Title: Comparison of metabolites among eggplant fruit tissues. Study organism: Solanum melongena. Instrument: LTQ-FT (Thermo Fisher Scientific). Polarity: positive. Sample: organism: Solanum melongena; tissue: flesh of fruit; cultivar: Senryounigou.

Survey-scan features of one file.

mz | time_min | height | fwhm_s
1120.731 | 16.51 | 1.8e3 | 135
540.947 | 16.55 | 2.3e3 | 28
603.194 | 16.55 | 1.8e3 | 25
1102.618 | 16.55 | 9.3e2 | 152
392.289 | 16.55 | 7.4e2 | 42
382.030 | 16.55 | 6.5e2 | 56
609.321 | 16.55 | 6.3e2 | 62
376.053 | 16.55 | 6.1e2 | 64
502.255 | 16.59 | 2.4e3 | 25
810.897 | 16.59 | 1.0e3 | 67
610.246 | 16.59 | 5.4e2 | 59
540.958 | 16.59 | 4.4e2 | 25
707.181 | 16.64 | 8.8e2 | 20
821.325 | 16.68 | 1.4e3 | 25
840.273 | 16.68 | 6.6e2 | 28
810.851 | 16.73 | 1.1e3 | 62
224.186 | 16.73 | 9.1e2 | 48
840.349 | 16.73 | 7.0e2 | 43
1119.693 | 16.78 | 1.2e3 | 114
552.355 | 16.78 | 7.3e2 | 20
811.879 | 16.78 | 5.3e2 | 20
376.019 | 16.83 | 1.1e3 | 20
541.281 | 16.83 | 1.0e3 | 22
377.030 | 16.83 | 4.4e2 | 39
822.309 | 16.87 | 2.1e3 | 45
610.234 | 16.87 | 5.8e2 | 62
378.050 | 16.87 | 5.3e2 | 47
189.015 | 16.87 | 4.0e2 | 11
810.371 | 16.92 | 2.2e3 | 644
378.016 | 16.92 | 1.6e3 | 150
198.185 | 16.92 | 8.5e2 | 42
1123.700 | 16.92 | 8.1e2 | 22
405.197 | 16.92 | 8.1e2 | 133
611.287 | 16.92 | 8.0e2 | 45
1146.757 | 16.97 | 1.8e3 | 84
266.233 | 16.97 | 1.3e3 | 56
376.032 | 16.97 | 1.1e3 | 78
822.329 | 16.97 | 7.2e2 | 36
610.311 | 16.97 | 5.7e2 | 62
376.160 | 17.02 | 1.4e3 | 11
1124.679 | 17.02 | 1.1e3 | 87
1118.690 | 17.06 | 1.8e3 | 111
1118.813 | 17.06 | 1.4e3 | 62
1494.476 | 17.06 | 9.9e2 | 11
1104.708 | 17.06 | 8.2e2 | 42
188.016 | 17.06 | 7.0e2 | 65
376.010 | 17.06 | 6.8e2 | 42
1103.621 | 17.06 | 5.3e2 | 14
603.194 | 17.10 | 1.6e3 | 11
1123.678 | 17.15 | 1.7e3 | 41
551.352 | 17.15 | 1.6e3 | 12
376.019 | 17.15 | 1.2e3 | 12
1139.614 | 17.15 | 7.7e2 | 25
1118.598 | 17.15 | 5.4e2 | 19
470.358 | 17.15 | 5.3e2 | 22
378.009 | 17.15 | 5.2e2 | 28
609.307 | 17.20 | 2.0e3 | 162
1118.774 | 17.20 | 1.3e3 | 17
609.229 | 17.20 | 1.0e3 | 194
811.464 | 17.20 | 6.1e2 | 32
379.038 | 17.25 | 1.7e3 | 87
811.444 | 17.25 | 8.3e2 | 114
1118.859 | 17.25 | 5.1e2 | 23
810.394 | 17.30 | 1.3e3 | 54
1118.639 | 17.30 | 1.1e3 | 14
198.187 | 17.30 | 5.6e2 | 50
408.180 | 17.38 | 2.4e3 | 19
406.164 | 17.38 | 2.1e3 | 24
1119.774 | 17.38 | 8.0e2 | 30
406.165 | 17.42 | 2.2e3 | 26
726.156 | 17.46 | 2.4e3 | 19
726.173 | 17.46 | 2.2e3 | 19
379.038 | 17.50 | 2.1e3 | 81
177.555 | 17.50 | 2.0e3 | 15
363.104 | 17.50 | 2.0e3 | 15
378.029 | 17.50 | 1.3e3 | 70
324.207 | 17.50 | 9.4e2 | 22
118.366 | 17.53 | 2.8e3 | 11
118.367 | 17.53 | 1.7e3 | 8
380.037 | 17.53 | 1.5e3 | 22
118.364 | 17.53 | 1.5e3 | 17
373.122 | 17.53 | 8.8e2 | 15
118.366 | 17.57 | 2.5e3 | 13
1063.292 | 17.57 | 2.0e3 | 11
747.154 | 17.57 | 2.0e3 | 15
118.365 | 17.57 | 1.9e3 | 13
118.365 | 17.57 | 1.9e3 | 13
118.368 | 17.57 | 1.5e3 | 13
376.019 | 17.57 | 1.4e3 | 27
118.364 | 17.57 | 1.2e3 | 8
118.366 | 17.60 | 2.7e3 | 13
355.139 | 17.60 | 1.5e3 | 11
355.131 | 17.60 | 1.5e3 | 22
118.367 | 17.60 | 1.3e3 | 17
355.157 | 17.60 | 9.4e2 | 20
177.556 | 17.60 | 8.7e2 | 15
377.041 | 17.64 | 2.0e3 | 27
363.108 | 17.64 | 1.1e3 | 15
470.229 | 17.67 | 2.5e3 | 11
372.111 | 17.67 | 2.4e3 | 19
372.134 | 17.67 | 2.2e3 | 22
727.211 | 17.67 | 1.9e3 | 19
372.115 | 17.67 | 1.7e3 | 27
372.138 | 17.67 | 1.6e3 | 22
380.022 | 17.67 | 1.1e3 | 51
964.381 | 17.71 | 2.2e3 | 12
236.184 | 17.71 | 1.8e3 | 76
378.049 | 17.75 | 7.7e2 | 25
249.206 | 17.82 | 1.4e3 | 53
405.197 | 17.82 | 8.1e2 | 32
829.397 | 17.87 | 2.1e3 | 13
198.186 | 17.87 | 9.7e2 | 62
382.029 | 17.87 | 6.3e2 | 10
609.267 | 17.91 | 1.4e3 | 41
391.293 | 17.91 | 8.6e2 | 25
611.287 | 17.91 | 7.9e2 | 24
266.234 | 17.95 | 1.2e3 | 20
810.829 | 17.95 | 7.2e2 | 29
603.194 | 18.00 | 2.5e3 | 8
603.233 | 18.04 | 1.8e3 | 14
266.232 | 18.04 | 1.5e3 | 84
391.274 | 18.04 | 8.6e2 | 76
610.300 | 18.04 | 7.8e2 | 24
1102.537 | 18.04 | 7.5e2 | 16
378.016 | 18.09 | 1.4e3 | 33
236.183 | 18.09 | 1.3e3 | 25
828.996 | 18.09 | 1.2e3 | 11
1104.706 | 18.09 | 7.4e2 | 19
707.115 | 18.13 | 3.0e3 | 17
829.197 | 18.13 | 1.7e3 | 42
810.395 | 18.13 | 1.4e3 | 41
378.021 | 18.13 | 1.3e3 | 162
353.583 | 18.13 | 1.0e3 | 14
610.310 | 18.13 | 5.5e2 | 37
707.203 | 18.18 | 2.3e3 | 19
724.230 | 18.18 | 1.9e3 | 16
707.218 | 18.18 | 1.9e3 | 19
249.206 | 18.18 | 1.4e3 | 19
724.246 | 18.18 | 1.4e3 | 14
724.139 | 18.18 | 1.4e3 | 14
707.234 | 18.18 | 1.0e3 | 17
188.017 | 18.18 | 9.2e2 | 43
811.445 | 18.18 | 9.1e2 | 85
829.595 | 18.18 | 8.4e2 | 14
224.186 | 18.18 | 7.5e2 | 16
724.265 | 18.18 | 7.2e2 | 19
1139.615 | 18.18 | 5.8e2 | 22
610.234 | 18.18 | 4.8e2 | 29
551.352 | 18.23 | 2.2e3 | 44
724.174 | 18.23 | 2.1e3 | 17
811.920 | 18.27 | 2.1e3 | 33
376.019 | 18.27 | 1.4e3 | 64
1119.693 | 18.27 | 9.9e2 | 38
355.107 | 18.27 | 6.1e2 | 30
372.129 | 18.32 | 2.6e3 | 14
609.320 | 18.36 | 6.0e2 | 46
441.117 | 18.41 | 2.7e3 | 14
441.090 | 18.41 | 2.1e3 | 11
458.115 | 18.41 | 1.8e3 | 14
502.266 | 18.41 | 1.4e3 | 14
441.076 | 18.45 | 1.5e3 | 11
324.207 | 18.45 | 1.0e3 | 67
249.206 | 18.50 | 1.6e3 | 45
1102.581 | 18.50 | 9.1e2 | 35
610.234 | 18.54 | 6.1e2 | 26
705.167 | 18.59 | 2.0e3 | 8
822.309 | 18.59 | 1.9e3 | 27
810.986 | 18.59 | 4.4e2 | 24
1141.659 | 18.64 | 1.0e3 | 26
551.333 | 18.68 | 4.5e2 | 25
235.176 | 18.73 | 1.7e3 | 80
385.119 | 18.73 | 1.2e3 | 10
1123.704 | 18.73 | 1.1e3 | 27
810.483 | 18.73 | 8.3e2 | 29
1119.601 | 18.73 | 5.0e2 | 21
294.264 | 18.77 | 1.3e3 | 26
541.282 | 18.81 | 1.5e3 | 50
500.239 | 18.81 | 1.4e3 | 21
378.050 | 18.81 | 8.0e2 | 54
1139.705 | 18.81 | 6.9e2 | 75
1124.683 | 18.85 | 1.7e3 | 45
469.354 | 18.90 | 1.6e3 | 106
810.829 | 18.90 | 1.1e3 | 13
829.596 | 18.90 | 1.0e3 | 15
610.271 | 18.90 | 9.6e2 | 52
266.235 | 18.90 | 6.7e2 | 15
1118.638 | 18.94 | 1.2e3 | 35
236.180 | 18.98 | 5.7e2 | 57
1069.285 | 19.03 | 2.1e3 | 11
391.287 | 19.03 | 2.1e3 | 13
224.186 | 19.03 | 1.5e3 | 21
1101.821 | 19.03 | 9.0e2 | 23
811.353 | 19.03 | 8.1e2 | 21
376.012 | 19.03 | 7.0e2 | 45
117.589 | 19.03 | 6.6e2 | 21
378.008 | 19.03 | 6.0e2 | 23
1494.472 | 19.07 | 1.6e3 | 23
376.019 | 19.07 | 1.5e3 | 24
811.463 | 19.07 | 1.1e3 | 34
1119.559 | 19.07 | 6.2e2 | 29
458.129 | 19.11 | 2.7e3 | 13
198.184 | 19.11 | 9.3e2 | 29
441.103 | 19.16 | 2.9e3 | 13
391.292 | 19.16 | 7.5e2 | 75
811.392 | 19.16 | 6.8e2 | 37
391.295 | 19.16 | 6.1e2 | 31
1089.273 | 19.20 | 2.2e3 | 10
1119.694 | 19.20 | 1.4e3 | 42
707.148 | 19.20 | 1.3e3 | 16
1139.615 | 19.20 | 7.3e2 | 21
410.181 | 19.20 | 7.2e2 | 10
617.235 | 19.24 | 2.5e3 | 10
829.193 | 19.24 | 1.8e3 | 26
810.483 | 19.24 | 9.0e2 | 16
707.133 | 19.24 | 8.7e2 | 10
609.322 | 19.24 | 6.4e2 | 21
377.031 | 19.24 | 6.2e2 | 44
379.038 | 19.28 | 2.5e3 | 95
822.309 | 19.28 | 1.3e3 | 13
224.186 | 19.28 | 1.1e3 | 16
324.207 | 19.28 | 9.3e2 | 33
1118.552 | 19.33 | 6.7e2 | 49
610.248 | 19.33 | 5.5e2 | 23
391.267 | 19.33 | 5.4e2 | 42
266.228 | 19.33 | 5.2e2 | 18
405.210 | 19.33 | 5.0e2 | 18
1118.599 | 19.38 | 7.6e2 | 16
1103.751 | 19.38 | 6.5e2 | 39
337.092 | 19.42 | 2.7e3 | 8
810.392 | 19.42 | 1.1e3 | 44
405.203 | 19.42 | 6.3e2 | 49
1102.582 | 19.42 | 6.1e2 | 13
1140.618 | 19.42 | 5.9e2 | 24
378.016 | 19.47 | 1.6e3 | 12
611.288 | 19.47 | 1.1e3 | 90
198.186 | 19.47 | 7.1e2 | 21
811.005 | 19.47 | 5.3e2 | 16
356.134 | 19.51 | 2.2e3 | 10
339.100 | 19.51 | 1.8e3 | 10
339.112 | 19.51 | 1.8e3 | 10
559.342 | 19.51 | 6.5e2 | 23
1139.743 | 19.55 | 5.9e2 | 23
626.279 | 19.59 | 8.0e2 | 33
235.191 | 19.59 | 5.3e2 | 20
1494.452 | 19.63 | 1.1e3 | 20
376.054 | 19.63 | 6.2e2 | 21
469.354 | 19.67 | 1.7e3 | 25
884.609 | 19.67 | 1.4e3 | 15
1147.760 | 19.67 | 1.1e3 | 67
117.589 | 19.67 | 5.0e2 | 23
609.229 | 19.71 | 1.3e3 | 127
378.016 | 19.76 | 1.9e3 | 22
810.393 | 19.76 | 1.6e3 | 34
236.185 | 19.76 | 1.2e3 | 16
1102.615 | 19.76 | 1.2e3 | 57
1104.709 | 19.76 | 1.0e3 | 62
379.045 | 19.76 | 6.0e2 | 83
198.185 | 19.80 | 1.1e3 | 139
785.144 | 19.89 | 2.7e3 | 11
551.853 | 19.89 | 1.9e3 | 43
377.031 | 19.89 | 8.4e2 | 20
810.480 | 19.89 | 5.7e2 | 36
376.019 | 19.94 | 1.6e3 | 44
235.186 | 19.94 | 8.5e2 | 26
382.030 | 19.94 | 8.0e2 | 15
610.234 | 19.94 | 7.5e2 | 49
609.201 | 19.94 | 5.4e2 | 26
249.206 | 19.99 | 1.8e3 | 75
266.233 | 19.99 | 1.8e3 | 20
369.131 | 20.03 | 2.3e3 | 9
707.147 | 20.03 | 1.5e3 | 29
707.132 | 20.03 | 1.1e3 | 31
707.115 | 20.03 | 1.1e3 | 13
724.172 | 20.03 | 9.2e2 | 33
184.552 | 20.03 | 9.1e2 | 9
391.274 | 20.03 | 8.0e2 | 88
184.558 | 20.06 | 2.1e3 | 15
386.151 | 20.06 | 1.6e3 | 12
610.210 | 20.06 | 1.4e3 | 31
386.135 | 20.06 | 1.2e3 | 9
386.155 | 20.06 | 9.8e2 | 15
1101.823 | 20.06 | 8.2e2 | 42
707.204 | 20.10 | 6.0e2 | 26
378.050 | 20.14 | 9.6e2 | 158
376.048 | 20.19 | 1.5e3 | 231
1119.779 | 20.19 | 1.1e3 | 83
376.019 | 20.23 | 1.8e3 | 21
1123.706 | 20.23 | 1.3e3 | 50
198.186 | 20.23 | 7.6e2 | 13
189.015 | 20.23 | 7.4e2 | 32
970.542 | 20.27 | 1.5e3 | 8
1118.649 | 20.27 | 1.4e3 | 52
810.898 | 20.31 | 1.5e3 | 13
249.207 | 20.31 | 1.5e3 | 45
811.464 | 20.31 | 9.4e2 | 24
625.291 | 20.31 | 8.7e2 | 47
720.178 | 20.36 | 2.1e3 | 14
610.310 | 20.36 | 7.4e2 | 68
540.613 | 20.41 | 2.5e3 | 26
235.177 | 20.41 | 2.3e3 | 52
378.016 | 20.45 | 2.0e3 | 46
469.354 | 20.45 | 1.9e3 | 55
236.185 | 20.45 | 1.5e3 | 37
198.185 | 20.45 | 1.4e3 | 22
1124.707 | 20.45 | 1.2e3 | 11
1101.535 | 20.45 | 1.0e3 | 96
1139.615 | 20.45 | 9.1e2 | 63
266.227 | 20.45 | 8.6e2 | 50
811.872 | 20.45 | 6.4e2 | 21
540.927 | 20.45 | 6.1e2 | 27
721.199 | 20.50 | 1.9e3 | 11
324.207 | 20.50 | 1.1e3 | 32
609.321 | 20.50 | 9.5e2 | 14
266.222 | 20.50 | 7.0e2 | 16
378.055 | 20.50 | 6.7e2 | 21
1102.749 | 20.54 | 1.5e3 | 151
224.186 | 20.54 | 1.3e3 | 45
376.053 | 20.54 | 8.5e2 | 89
376.019 | 20.67 | 1.9e3 | 24
1118.634 | 20.67 | 1.3e3 | 99
811.444 | 20.67 | 9.9e2 | 167
1102.617 | 20.72 | 1.1e3 | 81
391.275 | 20.72 | 7.6e2 | 46
1146.811 | 20.76 | 5.5e2 | 21
559.343 | 20.80 | 6.9e2 | 25
266.232 | 20.85 | 2.4e3 | 81
884.501 | 20.85 | 2.0e3 | 18
376.044 | 20.85 | 1.9e3 | 281
1147.760 | 20.85 | 1.7e3 | 125
324.207 | 20.85 | 1.0e3 | 46
1118.851 | 20.85 | 9.8e2 | 54
610.247 | 20.85 | 8.4e2 | 18
1140.706 | 20.85 | 7.8e2 | 25
610.270 | 20.85 | 6.8e2 | 57
391.296 | 20.85 | 5.0e2 | 31
376.019 | 20.89 | 1.7e3 | 13
1125.686 | 20.89 | 9.1e2 | 57
304.642 | 20.89 | 6.7e2 | 20
810.390 | 20.93 | 1.2e3 | 33
1118.599 | 20.97 | 8.5e2 | 65
379.028 | 21.01 | 5.9e2 | 17
392.288 | 21.01 | 5.8e2 | 23
868.506 | 21.05 | 2.9e3 | 15
609.243 | 21.05 | 1.4e3 | 126
626.281 | 21.05 | 1.2e3 | 39
1139.615 | 21.05 | 7.5e2 | 17
117.589 | 21.05 | 5.7e2 | 23
378.016 | 21.10 | 1.9e3 | 31
611.288 | 21.10 | 1.2e3 | 76
377.032 | 21.10 | 6.8e2 | 13
541.281 | 21.14 | 1.6e3 | 21
811.464 | 21.14 | 8.9e2 | 41
1123.776 | 21.14 | 7.2e2 | 28
1101.746 | 21.18 | 1.9e3 | 276
1102.788 | 21.18 | 1.3e3 | 161
610.298 | 21.18 | 1.0e3 | 52
189.015 | 21.18 | 9.4e2 | 36
552.356 | 21.18 | 8.0e2 | 28
304.648 | 21.18 | 7.0e2 | 18
376.019 | 21.22 | 1.9e3 | 36
1119.693 | 21.22 | 1.7e3 | 83
1132.742 | 21.22 | 1.4e3 | 61
266.238 | 21.22 | 6.8e2 | 34
811.389 | 21.22 | 6.3e2 | 26
377.041 | 21.27 | 1.8e3 | 44
1141.660 | 21.27 | 1.5e3 | 123
1118.552 | 21.27 | 8.9e2 | 86
446.153 | 21.27 | 8.4e2 | 10
1123.735 | 21.27 | 7.0e2 | 62
810.984 | 21.27 | 5.5e2 | 44
721.199 | 21.31 | 2.2e3 | 13
1119.779 | 21.31 | 1.7e3 | 84
1139.700 | 21.36 | 9.8e2 | 72
405.203 | 21.36 | 8.7e2 | 84
117.589 | 21.36 | 8.5e2 | 26
266.227 | 21.36 | 6.7e2 | 61
382.029 | 21.40 | 8.1e2 | 49
391.291 | 21.45 | 7.2e2 | 41
810.792 | 21.49 | 6.0e2 | 45
376.024 | 21.53 | 1.7e3 | 234
810.962 | 21.53 | 1.4e3 | 232
378.046 | 21.53 | 1.4e3 | 59
1118.597 | 21.53 | 7.1e2 | 12
1103.755 | 21.53 | 6.3e2 | 24
810.371 | 21.58 | 2.6e3 | 265
1118.813 | 21.58 | 2.2e3 | 114
304.634 | 21.58 | 1.5e3 | 137
1120.821 | 21.58 | 9.9e2 | 21
188.017 | 21.58 | 8.8e2 | 100
376.019 | 21.62 | 1.9e3 | 11
1133.744 | 21.62 | 1.2e3 | 91
811.920 | 21.66 | 2.4e3 | 208
468.186 | 21.66 | 2.1e3 | 11
451.160 | 21.66 | 2.0e3 | 11
1120.783 | 21.66 | 1.0e3 | 27
810.483 | 21.66 | 8.8e2 | 93
376.032 | 21.69 | 1.5e3 | 73
391.275 | 21.69 | 8.0e2 | 56
236.187 | 21.69 | 5.6e2 | 29
540.947 | 21.73 | 2.7e3 | 64
